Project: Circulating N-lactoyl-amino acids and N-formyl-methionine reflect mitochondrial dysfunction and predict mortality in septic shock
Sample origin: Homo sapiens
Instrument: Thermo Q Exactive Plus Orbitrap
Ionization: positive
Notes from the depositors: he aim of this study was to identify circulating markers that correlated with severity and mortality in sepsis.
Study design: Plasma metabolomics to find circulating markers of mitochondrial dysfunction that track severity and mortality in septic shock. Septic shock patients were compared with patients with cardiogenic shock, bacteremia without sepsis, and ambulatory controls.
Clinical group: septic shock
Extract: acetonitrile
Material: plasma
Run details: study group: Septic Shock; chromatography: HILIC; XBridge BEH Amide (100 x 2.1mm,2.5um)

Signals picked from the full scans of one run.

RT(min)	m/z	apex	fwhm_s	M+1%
4.92	145.134	2.8e5	7	-
4.92	131.081	2.7e5	6	-
4.92	143.049	2.1e5	8	-
4.92	670.044	1.7e5	6	-
4.92	127.019	1.7e5	5	-
4.92	260.083	1.5e5	5	-
4.92	218.059	1.4e5	6	-
4.92	567.011	1.2e5	6	-
4.92	188.128	1.0e5	6	-
4.92	161.092	9.6e4	6	-
4.92	329.157	7.8e4	6	-
4.94	128.071	3.5e5	27	-
4.94	439.100	3.5e5	5	-
4.94	381.105	2.6e5	6	-
4.94	316.136	2.6e5	6	-
4.94	316.982	2.5e5	8	-
4.94	475.064	2.3e5	6	-
4.94	441.997	1.9e5	8	-
4.94	220.118	1.9e5	6	-
4.94	295.000	1.9e5	8	-
4.94	263.074	1.2e5	13	-
4.94	144.982	8.5e4	9	-
4.94	90.055	7.2e4	18	-
4.94	87.055	6.3e4	6	-
4.96	423.126	1.1e6	6	-
4.96	418.170	1.1e6	5	18
4.96	167.031	6.0e5	6	-
4.96	548.233	4.5e5	5	-
4.96	100.112	3.1e5	8	-
4.96	181.053	2.9e5	6	-
4.96	203.035	2.5e5	5	-
4.96	185.960	2.2e5	5	-
4.96	200.997	1.1e5	48	-
4.98	145.050	8.5e5	5	-
4.98	141.066	8.3e5	5	-
4.98	102.091	5.0e5	13	-
4.98	208.140	2.5e5	6	-
4.98	347.095	2.2e5	12	-
4.98	206.136	2.0e5	10	-
4.98	126.091	8.1e4	6	-
